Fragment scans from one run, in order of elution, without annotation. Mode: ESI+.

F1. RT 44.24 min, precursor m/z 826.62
MZ = 171.138, rel = 49
MZ = 175.133, rel = 102
MZ = 199.170, rel = 48
MZ = 227.201, rel = 1000
MZ = 228.204, rel = 439
MZ = 229.207, rel = 55
MZ = 233.175, rel = 54
MZ = 255.232, rel = 55
MZ = 279.158, rel = 33
MZ = 283.263, rel = 65

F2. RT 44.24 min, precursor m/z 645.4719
MZ = 149.023, rel = 443
MZ = 150.027, rel = 38
MZ = 155.108, rel = 40
MZ = 157.122, rel = 444
MZ = 159.138, rel = 64
MZ = 165.970, rel = 66
MZ = 173.117, rel = 36
MZ = 175.133, rel = 1000
MZ = 176.137, rel = 72
MZ = 193.966, rel = 310
MZ = 193.991, rel = 39
MZ = 194.971, rel = 45
MZ = 211.976, rel = 435
MZ = 212.981, rel = 67
MZ = 231.113, rel = 56
MZ = 233.174, rel = 386
MZ = 242.003, rel = 81
MZ = 264.066, rel = 62
MZ = 269.997, rel = 80
MZ = 291.217, rel = 74
MZ = 304.000, rel = 51
MZ = 306.094, rel = 72
MZ = 307.096, rel = 66
MZ = 312.325, rel = 98
MZ = 323.093, rel = 198
MZ = 324.101, rel = 90
MZ = 362.138, rel = 55
MZ = 413.264, rel = 69
MZ = 418.211, rel = 62
MZ = 474.399, rel = 58
MZ = 595.315, rel = 69

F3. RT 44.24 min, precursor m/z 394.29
MZ = 57.071, rel = 124
MZ = 71.086, rel = 143
MZ = 72.090, rel = 40
MZ = 149.023, rel = 1000
MZ = 150.027, rel = 552
MZ = 151.028, rel = 60

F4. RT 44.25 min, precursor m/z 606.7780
MZ = 133.086, rel = 170
MZ = 149.023, rel = 450
MZ = 157.122, rel = 262
MZ = 159.138, rel = 55
MZ = 165.971, rel = 71
MZ = 175.133, rel = 642
MZ = 193.965, rel = 88
MZ = 211.977, rel = 171
MZ = 225.043, rel = 68
MZ = 227.013, rel = 88
MZ = 227.200, rel = 1000
MZ = 228.204, rel = 171
MZ = 229.009, rel = 254
MZ = 233.175, rel = 228
MZ = 235.977, rel = 72
MZ = 239.094, rel = 57
MZ = 241.002, rel = 55
MZ = 250.252, rel = 71
MZ = 262.101, rel = 63
MZ = 265.963, rel = 87
MZ = 266.959, rel = 332
MZ = 288.080, rel = 93
MZ = 306.089, rel = 91
MZ = 312.326, rel = 882
MZ = 313.328, rel = 108
MZ = 319.011, rel = 87
MZ = 321.006, rel = 85
MZ = 323.093, rel = 154
MZ = 335.115, rel = 99
MZ = 344.991, rel = 81
MZ = 346.986, rel = 59
MZ = 353.127, rel = 194
MZ = 357.019, rel = 56
MZ = 359.013, rel = 91
MZ = 362.139, rel = 63
MZ = 591.544, rel = 58

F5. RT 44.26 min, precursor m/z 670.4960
MZ = 149.023, rel = 752
MZ = 157.122, rel = 315
MZ = 159.138, rel = 74
MZ = 167.034, rel = 77
MZ = 167.055, rel = 81
MZ = 175.133, rel = 769
MZ = 176.136, rel = 84
MZ = 211.976, rel = 46
MZ = 225.043, rel = 106
MZ = 227.200, rel = 844
MZ = 233.175, rel = 345
MZ = 234.178, rel = 47
MZ = 239.094, rel = 56
MZ = 264.066, rel = 63
MZ = 283.263, rel = 51
MZ = 285.009, rel = 190
MZ = 286.010, rel = 59
MZ = 291.216, rel = 73
MZ = 299.061, rel = 163
MZ = 300.063, rel = 58
MZ = 307.263, rel = 57
MZ = 309.227, rel = 45
MZ = 312.326, rel = 1000
MZ = 313.329, rel = 250
MZ = 342.990, rel = 71
MZ = 355.070, rel = 189
MZ = 356.070, rel = 71
MZ = 357.068, rel = 49
MZ = 359.028, rel = 204
MZ = 360.029, rel = 131
MZ = 361.026, rel = 155
MZ = 362.138, rel = 79
MZ = 413.266, rel = 85
MZ = 447.292, rel = 49
MZ = 505.333, rel = 54
MZ = 621.417, rel = 47

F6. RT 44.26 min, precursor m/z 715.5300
MZ = 149.023, rel = 1000
MZ = 150.027, rel = 70
MZ = 157.122, rel = 137
MZ = 159.138, rel = 38
MZ = 167.034, rel = 131
MZ = 175.133, rel = 320
MZ = 176.136, rel = 37
MZ = 227.201, rel = 287
MZ = 228.204, rel = 32
MZ = 233.175, rel = 147
MZ = 291.217, rel = 37
MZ = 307.264, rel = 32
MZ = 312.326, rel = 114
MZ = 326.340, rel = 35
MZ = 343.193, rel = 72

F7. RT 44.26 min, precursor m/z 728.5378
MZ = 157.122, rel = 101
MZ = 175.133, rel = 260
MZ = 233.175, rel = 119
MZ = 307.263, rel = 32
MZ = 312.326, rel = 1000
MZ = 338.341, rel = 160
MZ = 339.347, rel = 42
MZ = 357.209, rel = 36
MZ = 413.266, rel = 30
MZ = 414.270, rel = 30
MZ = 477.209, rel = 32

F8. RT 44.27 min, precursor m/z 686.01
MZ = 149.023, rel = 1000
MZ = 149.044, rel = 36
MZ = 150.027, rel = 91
MZ = 157.122, rel = 225
MZ = 159.138, rel = 48
MZ = 167.034, rel = 97
MZ = 167.055, rel = 58
MZ = 175.133, rel = 507
MZ = 176.137, rel = 50
MZ = 223.063, rel = 50
MZ = 225.043, rel = 96
MZ = 227.200, rel = 76
MZ = 233.175, rel = 200
MZ = 239.094, rel = 44
MZ = 255.231, rel = 44
MZ = 264.065, rel = 39
MZ = 285.009, rel = 120
MZ = 286.011, rel = 36
MZ = 299.062, rel = 113
MZ = 301.141, rel = 46
MZ = 307.263, rel = 52
MZ = 312.326, rel = 597
MZ = 313.329, rel = 561
MZ = 314.332, rel = 108
MZ = 355.070, rel = 107
MZ = 356.069, rel = 36
MZ = 356.898, rel = 56
MZ = 359.028, rel = 287
MZ = 360.029, rel = 97
MZ = 361.026, rel = 68
MZ = 372.893, rel = 105
MZ = 382.878, rel = 56
MZ = 383.885, rel = 70
MZ = 413.266, rel = 138
MZ = 414.270, rel = 71
MZ = 679.461, rel = 37

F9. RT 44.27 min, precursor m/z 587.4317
MZ = 133.086, rel = 119
MZ = 149.023, rel = 734
MZ = 150.027, rel = 42
MZ = 157.122, rel = 460
MZ = 159.138, rel = 97
MZ = 167.034, rel = 40
MZ = 173.072, rel = 86
MZ = 175.133, rel = 1000
MZ = 176.137, rel = 79
MZ = 195.084, rel = 47
MZ = 202.985, rel = 44
MZ = 213.922, rel = 68
MZ = 217.999, rel = 41
MZ = 218.995, rel = 183
MZ = 227.201, rel = 424
MZ = 228.204, rel = 225
MZ = 233.175, rel = 276
MZ = 264.065, rel = 143
MZ = 301.139, rel = 79
MZ = 304.098, rel = 121
MZ = 305.102, rel = 104
MZ = 312.325, rel = 100
MZ = 315.110, rel = 42
MZ = 317.180, rel = 80
MZ = 330.121, rel = 86
MZ = 331.120, rel = 124
MZ = 335.117, rel = 39
MZ = 353.126, rel = 115
MZ = 357.209, rel = 189
MZ = 362.140, rel = 145
MZ = 363.142, rel = 75
MZ = 367.135, rel = 100
MZ = 389.159, rel = 42
MZ = 390.167, rel = 77
MZ = 413.267, rel = 291
MZ = 420.181, rel = 71

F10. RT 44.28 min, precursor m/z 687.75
MZ = 215.165, rel = 50
MZ = 223.064, rel = 69
MZ = 225.043, rel = 128
MZ = 226.042, rel = 41
MZ = 227.201, rel = 159
MZ = 233.153, rel = 51
MZ = 233.175, rel = 1000
MZ = 234.178, rel = 125
MZ = 251.185, rel = 71
MZ = 255.231, rel = 194
MZ = 264.065, rel = 64
MZ = 285.009, rel = 162
MZ = 291.216, rel = 305
MZ = 299.061, rel = 159
MZ = 300.062, rel = 59
MZ = 307.264, rel = 213
MZ = 309.227, rel = 160
MZ = 312.326, rel = 268
MZ = 313.328, rel = 123
MZ = 314.331, rel = 43
MZ = 349.259, rel = 61
MZ = 355.070, rel = 262
MZ = 356.068, rel = 51
MZ = 357.066, rel = 103
MZ = 359.028, rel = 438
MZ = 360.028, rel = 220
MZ = 361.026, rel = 235
MZ = 362.138, rel = 132
MZ = 367.268, rel = 171
MZ = 393.297, rel = 628
MZ = 413.265, rel = 106
MZ = 425.308, rel = 41
MZ = 478.215, rel = 47
MZ = 505.337, rel = 46
MZ = 621.421, rel = 57
MZ = 679.458, rel = 64

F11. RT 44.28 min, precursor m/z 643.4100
MZ = 133.086, rel = 95
MZ = 149.023, rel = 246
MZ = 157.122, rel = 382
MZ = 159.138, rel = 90
MZ = 165.972, rel = 49
MZ = 173.072, rel = 53
MZ = 175.133, rel = 1000
MZ = 176.136, rel = 93
MZ = 193.966, rel = 490
MZ = 193.993, rel = 49
MZ = 211.977, rel = 584
MZ = 212.980, rel = 48
MZ = 227.201, rel = 134
MZ = 233.175, rel = 383
MZ = 242.002, rel = 140
MZ = 246.033, rel = 48
MZ = 253.140, rel = 91
MZ = 255.232, rel = 112
MZ = 262.101, rel = 80
MZ = 264.064, rel = 99
MZ = 269.998, rel = 109
MZ = 285.992, rel = 117
MZ = 288.080, rel = 130
MZ = 306.090, rel = 203
MZ = 307.098, rel = 46
MZ = 307.264, rel = 98
MZ = 312.326, rel = 306
MZ = 313.330, rel = 167
MZ = 323.094, rel = 177
MZ = 324.101, rel = 195
MZ = 334.308, rel = 144
MZ = 362.140, rel = 89
MZ = 413.264, rel = 97
MZ = 418.215, rel = 50
MZ = 521.303, rel = 152
MZ = 641.460, rel = 591

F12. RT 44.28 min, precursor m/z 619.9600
MZ = 149.023, rel = 329
MZ = 157.122, rel = 198
MZ = 165.971, rel = 102
MZ = 171.138, rel = 673
MZ = 172.141, rel = 77
MZ = 175.133, rel = 429
MZ = 193.966, rel = 422
MZ = 199.169, rel = 137
MZ = 211.977, rel = 597
MZ = 226.008, rel = 100
MZ = 227.200, rel = 677
MZ = 233.174, rel = 157
MZ = 242.002, rel = 257
MZ = 244.018, rel = 102
MZ = 255.232, rel = 1000
MZ = 256.235, rel = 186
MZ = 262.101, rel = 115
MZ = 269.996, rel = 138
MZ = 278.097, rel = 76
MZ = 285.991, rel = 194
MZ = 288.008, rel = 111
MZ = 288.080, rel = 121
MZ = 290.095, rel = 66
MZ = 304.003, rel = 63
MZ = 305.081, rel = 104
MZ = 306.091, rel = 228
MZ = 307.100, rel = 84
MZ = 312.326, rel = 520
MZ = 323.094, rel = 353
MZ = 324.102, rel = 240
MZ = 338.132, rel = 227
MZ = 342.989, rel = 68
MZ = 351.089, rel = 104
MZ = 418.217, rel = 107
MZ = 495.832, rel = 62
MZ = 505.333, rel = 62

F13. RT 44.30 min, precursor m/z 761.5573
MZ = 157.122, rel = 103
MZ = 159.138, rel = 31
MZ = 167.034, rel = 42
MZ = 175.133, rel = 294
MZ = 184.073, rel = 85
MZ = 227.200, rel = 187
MZ = 228.204, rel = 31
MZ = 233.174, rel = 121
MZ = 285.008, rel = 45
MZ = 299.061, rel = 84
MZ = 300.061, rel = 35
MZ = 301.060, rel = 32
MZ = 307.263, rel = 48
MZ = 308.143, rel = 49
MZ = 310.158, rel = 48
MZ = 312.326, rel = 32
MZ = 329.177, rel = 109
MZ = 347.187, rel = 52
MZ = 355.068, rel = 44
MZ = 359.028, rel = 54
MZ = 360.027, rel = 31
MZ = 393.297, rel = 1000
MZ = 759.549, rel = 60

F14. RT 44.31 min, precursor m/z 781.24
MZ = 167.034, rel = 258
MZ = 168.037, rel = 43
MZ = 175.133, rel = 43
MZ = 199.169, rel = 51
MZ = 227.200, rel = 1000
MZ = 228.204, rel = 199
MZ = 241.179, rel = 45
MZ = 255.232, rel = 56
MZ = 259.190, rel = 45
MZ = 281.172, rel = 34
MZ = 301.141, rel = 106
MZ = 393.297, rel = 998
MZ = 413.266, rel = 475

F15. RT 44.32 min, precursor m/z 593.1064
MZ = 133.086, rel = 68
MZ = 140.082, rel = 76
MZ = 149.023, rel = 468
MZ = 157.122, rel = 210
MZ = 167.034, rel = 56
MZ = 167.055, rel = 59
MZ = 171.138, rel = 246
MZ = 175.133, rel = 494
MZ = 176.136, rel = 60
MZ = 199.169, rel = 893
MZ = 200.172, rel = 129
MZ = 211.976, rel = 100
MZ = 218.995, rel = 53
MZ = 227.200, rel = 1000
MZ = 228.204, rel = 162
MZ = 233.175, rel = 167
MZ = 239.095, rel = 180
MZ = 249.993, rel = 54
MZ = 255.232, rel = 307
MZ = 256.235, rel = 74
MZ = 268.978, rel = 73
MZ = 285.009, rel = 626
MZ = 286.009, rel = 117
MZ = 287.009, rel = 56
MZ = 294.989, rel = 61
MZ = 299.061, rel = 340
MZ = 300.062, rel = 53
MZ = 312.326, rel = 422
MZ = 313.329, rel = 84
MZ = 323.094, rel = 50
MZ = 331.119, rel = 71
MZ = 344.977, rel = 57
MZ = 355.070, rel = 276
MZ = 356.071, rel = 81
MZ = 418.993, rel = 79
MZ = 531.256, rel = 99

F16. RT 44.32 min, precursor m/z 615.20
MZ = 149.023, rel = 862
MZ = 157.122, rel = 171
MZ = 175.133, rel = 504
MZ = 196.974, rel = 227
MZ = 227.200, rel = 320
MZ = 233.175, rel = 199
MZ = 235.026, rel = 197
MZ = 238.964, rel = 307
MZ = 247.026, rel = 216
MZ = 249.042, rel = 265
MZ = 263.057, rel = 448
MZ = 281.068, rel = 172
MZ = 287.072, rel = 167
MZ = 289.089, rel = 369
MZ = 291.088, rel = 281
MZ = 299.001, rel = 183
MZ = 299.060, rel = 193
MZ = 301.000, rel = 271
MZ = 306.101, rel = 190
MZ = 307.099, rel = 743
MZ = 316.013, rel = 266
MZ = 317.010, rel = 656
MZ = 319.011, rel = 917
MZ = 320.015, rel = 199
MZ = 321.007, rel = 402
MZ = 324.979, rel = 527
MZ = 326.980, rel = 348
MZ = 337.022, rel = 345
MZ = 341.993, rel = 400
MZ = 342.990, rel = 1000
MZ = 343.992, rel = 219
MZ = 344.990, rel = 748
MZ = 346.986, rel = 353
MZ = 351.089, rel = 519
MZ = 437.105, rel = 462
MZ = 457.117, rel = 326

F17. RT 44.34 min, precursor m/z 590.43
MZ = 133.086, rel = 80
MZ = 140.082, rel = 40
MZ = 149.023, rel = 373
MZ = 150.027, rel = 34
MZ = 157.122, rel = 196
MZ = 159.138, rel = 40
MZ = 171.138, rel = 225
MZ = 175.133, rel = 392
MZ = 176.136, rel = 39
MZ = 199.169, rel = 810
MZ = 211.977, rel = 36
MZ = 218.995, rel = 31
MZ = 227.200, rel = 1000
MZ = 231.114, rel = 30
MZ = 233.175, rel = 122
MZ = 235.977, rel = 35
MZ = 249.992, rel = 84
MZ = 255.232, rel = 342
MZ = 264.065, rel = 44
MZ = 294.989, rel = 43
MZ = 312.326, rel = 224
MZ = 313.329, rel = 47
MZ = 337.179, rel = 36
MZ = 362.139, rel = 61
MZ = 367.136, rel = 34
MZ = 411.361, rel = 55
MZ = 413.263, rel = 66
MZ = 441.296, rel = 62

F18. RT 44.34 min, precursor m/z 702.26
MZ = 149.023, rel = 322
MZ = 167.034, rel = 38
MZ = 312.326, rel = 1000
MZ = 313.329, rel = 216

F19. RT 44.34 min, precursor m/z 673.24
MZ = 211.977, rel = 56
MZ = 225.042, rel = 44
MZ = 227.200, rel = 1000
MZ = 228.204, rel = 172
MZ = 233.174, rel = 444
MZ = 234.178, rel = 56
MZ = 251.184, rel = 44
MZ = 264.066, rel = 54
MZ = 284.295, rel = 156
MZ = 285.009, rel = 56
MZ = 291.216, rel = 88
MZ = 299.061, rel = 89
MZ = 304.098, rel = 48
MZ = 307.098, rel = 53
MZ = 307.262, rel = 75
MZ = 309.227, rel = 48
MZ = 312.326, rel = 248
MZ = 313.330, rel = 100
MZ = 317.011, rel = 58
MZ = 324.979, rel = 42
MZ = 341.305, rel = 49
MZ = 342.989, rel = 91
MZ = 344.990, rel = 54
MZ = 351.089, rel = 84
MZ = 355.069, rel = 56
MZ = 356.071, rel = 62
MZ = 357.069, rel = 51
MZ = 359.028, rel = 50
MZ = 361.026, rel = 48
MZ = 362.138, rel = 65
MZ = 393.301, rel = 74
MZ = 413.265, rel = 56
MZ = 419.222, rel = 58
MZ = 437.107, rel = 78
MZ = 463.214, rel = 65
MZ = 523.249, rel = 48

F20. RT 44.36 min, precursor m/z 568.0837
MZ = 118.095, rel = 66
MZ = 133.086, rel = 115
MZ = 149.023, rel = 684
MZ = 157.122, rel = 330
MZ = 167.034, rel = 104
MZ = 175.133, rel = 642
MZ = 193.966, rel = 98
MZ = 211.977, rel = 312
MZ = 227.200, rel = 1000
MZ = 228.204, rel = 114
MZ = 233.174, rel = 231
MZ = 243.232, rel = 126
MZ = 255.231, rel = 69
MZ = 264.066, rel = 84
MZ = 265.962, rel = 122
MZ = 266.959, rel = 167
MZ = 295.997, rel = 85
MZ = 306.091, rel = 145
MZ = 312.326, rel = 186
MZ = 323.094, rel = 128
MZ = 324.100, rel = 131
MZ = 362.139, rel = 107
MZ = 407.816, rel = 190
MZ = 408.818, rel = 72
MZ = 422.803, rel = 94
MZ = 425.827, rel = 417
MZ = 426.829, rel = 188
MZ = 427.829, rel = 82
MZ = 443.838, rel = 154
MZ = 444.839, rel = 82
MZ = 463.372, rel = 194
MZ = 464.373, rel = 98
MZ = 481.817, rel = 192
MZ = 482.818, rel = 89
MZ = 522.448, rel = 131
MZ = 523.450, rel = 74

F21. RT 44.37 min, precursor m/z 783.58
MZ = 175.133, rel = 42
MZ = 227.201, rel = 71
MZ = 228.204, rel = 48
MZ = 281.172, rel = 37
MZ = 301.141, rel = 110
MZ = 393.297, rel = 1000
MZ = 394.301, rel = 250
MZ = 413.266, rel = 448
MZ = 414.269, rel = 125

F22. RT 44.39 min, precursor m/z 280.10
MZ = 71.086, rel = 55
MZ = 118.943, rel = 111
MZ = 136.953, rel = 73
MZ = 149.023, rel = 1000
MZ = 150.027, rel = 101
MZ = 160.989, rel = 243
MZ = 179.000, rel = 542
MZ = 180.003, rel = 36

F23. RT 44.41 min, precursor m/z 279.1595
MZ = 57.071, rel = 109
MZ = 71.086, rel = 43
MZ = 90.948, rel = 32
MZ = 118.943, rel = 266
MZ = 136.953, rel = 158
MZ = 149.023, rel = 1000
MZ = 150.027, rel = 94
MZ = 160.989, rel = 236
MZ = 179.000, rel = 457

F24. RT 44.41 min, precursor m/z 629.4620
MZ = 175.133, rel = 980
MZ = 176.136, rel = 76
MZ = 177.055, rel = 60
MZ = 193.966, rel = 66
MZ = 211.976, rel = 95
MZ = 223.064, rel = 65
MZ = 225.042, rel = 47
MZ = 227.200, rel = 1000
MZ = 228.204, rel = 177
MZ = 233.174, rel = 421
MZ = 251.185, rel = 60
MZ = 264.065, rel = 60
MZ = 266.958, rel = 46
MZ = 285.009, rel = 105
MZ = 289.089, rel = 53
MZ = 291.215, rel = 97
MZ = 299.061, rel = 94
MZ = 301.141, rel = 55
MZ = 305.105, rel = 48
MZ = 307.100, rel = 92
MZ = 307.263, rel = 62
MZ = 312.324, rel = 102
MZ = 317.011, rel = 81
MZ = 319.011, rel = 77
MZ = 342.990, rel = 82
MZ = 344.989, rel = 55
MZ = 351.089, rel = 105
MZ = 355.070, rel = 248
MZ = 356.070, rel = 69
MZ = 357.068, rel = 86
MZ = 359.026, rel = 101
MZ = 362.139, rel = 73
MZ = 367.268, rel = 57
MZ = 413.265, rel = 140
MZ = 437.105, rel = 66
MZ = 627.484, rel = 49

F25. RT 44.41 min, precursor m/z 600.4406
MZ = 167.033, rel = 92
MZ = 175.133, rel = 1000
MZ = 176.136, rel = 107
MZ = 217.997, rel = 89
MZ = 227.200, rel = 196
MZ = 229.008, rel = 82
MZ = 233.175, rel = 406
MZ = 234.178, rel = 51
MZ = 249.040, rel = 46
MZ = 251.185, rel = 48
MZ = 255.232, rel = 129
MZ = 263.057, rel = 99
MZ = 264.064, rel = 83
MZ = 271.943, rel = 134
MZ = 273.932, rel = 46
MZ = 289.954, rel = 99
MZ = 291.089, rel = 51
MZ = 291.216, rel = 88
MZ = 309.226, rel = 85
MZ = 312.326, rel = 120
MZ = 317.008, rel = 46
MZ = 319.011, rel = 155
MZ = 326.979, rel = 45
MZ = 330.123, rel = 196
MZ = 341.993, rel = 92
MZ = 344.989, rel = 200
MZ = 348.136, rel = 70
MZ = 362.138, rel = 102
MZ = 367.268, rel = 45
MZ = 413.264, rel = 254
MZ = 414.270, rel = 46
MZ = 457.115, rel = 49
MZ = 459.114, rel = 45
MZ = 520.391, rel = 50
MZ = 569.238, rel = 44
MZ = 598.438, rel = 108

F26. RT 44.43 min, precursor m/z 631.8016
MZ = 133.086, rel = 96
MZ = 149.023, rel = 955
MZ = 150.026, rel = 94
MZ = 157.122, rel = 443
MZ = 159.138, rel = 109
MZ = 167.034, rel = 87
MZ = 175.133, rel = 1000
MZ = 176.137, rel = 109
MZ = 177.055, rel = 53
MZ = 193.966, rel = 66
MZ = 211.976, rel = 163
MZ = 227.201, rel = 163
MZ = 228.203, rel = 71
MZ = 233.175, rel = 368
MZ = 234.178, rel = 50
MZ = 238.963, rel = 65
MZ = 251.185, rel = 48
MZ = 264.064, rel = 62
MZ = 266.958, rel = 53
MZ = 291.214, rel = 84
MZ = 306.090, rel = 47
MZ = 307.098, rel = 111
MZ = 307.263, rel = 62
MZ = 311.294, rel = 68
MZ = 312.325, rel = 118
MZ = 323.093, rel = 56
MZ = 324.101, rel = 50
MZ = 334.308, rel = 46
MZ = 342.990, rel = 70
MZ = 351.087, rel = 76
MZ = 357.067, rel = 50
MZ = 362.138, rel = 63
MZ = 367.270, rel = 57
MZ = 413.266, rel = 133
MZ = 420.180, rel = 49
MZ = 621.417, rel = 51

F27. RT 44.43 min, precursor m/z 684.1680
MZ = 149.023, rel = 474
MZ = 157.122, rel = 118
MZ = 167.034, rel = 57
MZ = 175.133, rel = 322
MZ = 225.043, rel = 49
MZ = 227.200, rel = 53
MZ = 233.175, rel = 120
MZ = 239.095, rel = 36
MZ = 285.009, rel = 60
MZ = 291.216, rel = 30
MZ = 299.062, rel = 57
MZ = 301.140, rel = 31
MZ = 312.326, rel = 1000
MZ = 313.329, rel = 297
MZ = 314.333, rel = 33
MZ = 355.069, rel = 55
MZ = 359.028, rel = 171
MZ = 360.028, rel = 49
MZ = 372.894, rel = 70
MZ = 382.878, rel = 42
MZ = 383.884, rel = 39
MZ = 413.266, rel = 107
MZ = 414.268, rel = 31

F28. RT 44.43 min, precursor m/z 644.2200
MZ = 133.086, rel = 124
MZ = 149.023, rel = 340
MZ = 157.122, rel = 385
MZ = 159.138, rel = 95
MZ = 173.117, rel = 39
MZ = 175.133, rel = 1000
MZ = 176.136, rel = 88
MZ = 193.965, rel = 126
MZ = 211.977, rel = 175
MZ = 227.200, rel = 102
MZ = 233.174, rel = 350
MZ = 234.178, rel = 32
MZ = 251.185, rel = 64
MZ = 253.141, rel = 62
MZ = 255.231, rel = 86
MZ = 264.065, rel = 111
MZ = 291.216, rel = 100
MZ = 304.097, rel = 64
MZ = 307.263, rel = 33
MZ = 309.226, rel = 69
MZ = 312.326, rel = 351
MZ = 313.329, rel = 90
MZ = 334.307, rel = 95
MZ = 362.140, rel = 101
MZ = 413.267, rel = 83
MZ = 420.182, rel = 38
MZ = 447.291, rel = 30
MZ = 621.418, rel = 37
MZ = 641.458, rel = 95
MZ = 642.464, rel = 149

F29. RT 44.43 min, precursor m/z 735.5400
MZ = 175.133, rel = 35
MZ = 199.169, rel = 100
MZ = 227.200, rel = 1000
MZ = 228.204, rel = 147
MZ = 255.232, rel = 127

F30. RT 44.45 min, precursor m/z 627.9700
MZ = 133.086, rel = 67
MZ = 149.023, rel = 771
MZ = 150.027, rel = 84
MZ = 157.122, rel = 295
MZ = 159.138, rel = 53
MZ = 167.034, rel = 82
MZ = 175.133, rel = 598
MZ = 176.136, rel = 60
MZ = 193.965, rel = 39
MZ = 211.976, rel = 40
MZ = 223.064, rel = 61
MZ = 225.043, rel = 42
MZ = 227.200, rel = 1000
MZ = 228.204, rel = 150
MZ = 233.174, rel = 235
MZ = 234.177, rel = 38
MZ = 264.065, rel = 44
MZ = 285.009, rel = 138
MZ = 291.216, rel = 45
MZ = 299.061, rel = 107
MZ = 304.096, rel = 38
MZ = 305.104, rel = 42
MZ = 307.099, rel = 42
MZ = 312.325, rel = 144
MZ = 313.329, rel = 140
MZ = 314.332, rel = 61
MZ = 342.990, rel = 56
MZ = 355.070, rel = 145
MZ = 356.070, rel = 54
MZ = 359.028, rel = 66
MZ = 362.138, rel = 62
MZ = 413.266, rel = 56
MZ = 439.393, rel = 64
MZ = 440.396, rel = 38
MZ = 447.292, rel = 43
MZ = 621.418, rel = 43

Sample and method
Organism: Theonella swinhoei
Acquired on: Q Exactive
Sample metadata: strain: yellow chemotype; material: whole sponge
Study: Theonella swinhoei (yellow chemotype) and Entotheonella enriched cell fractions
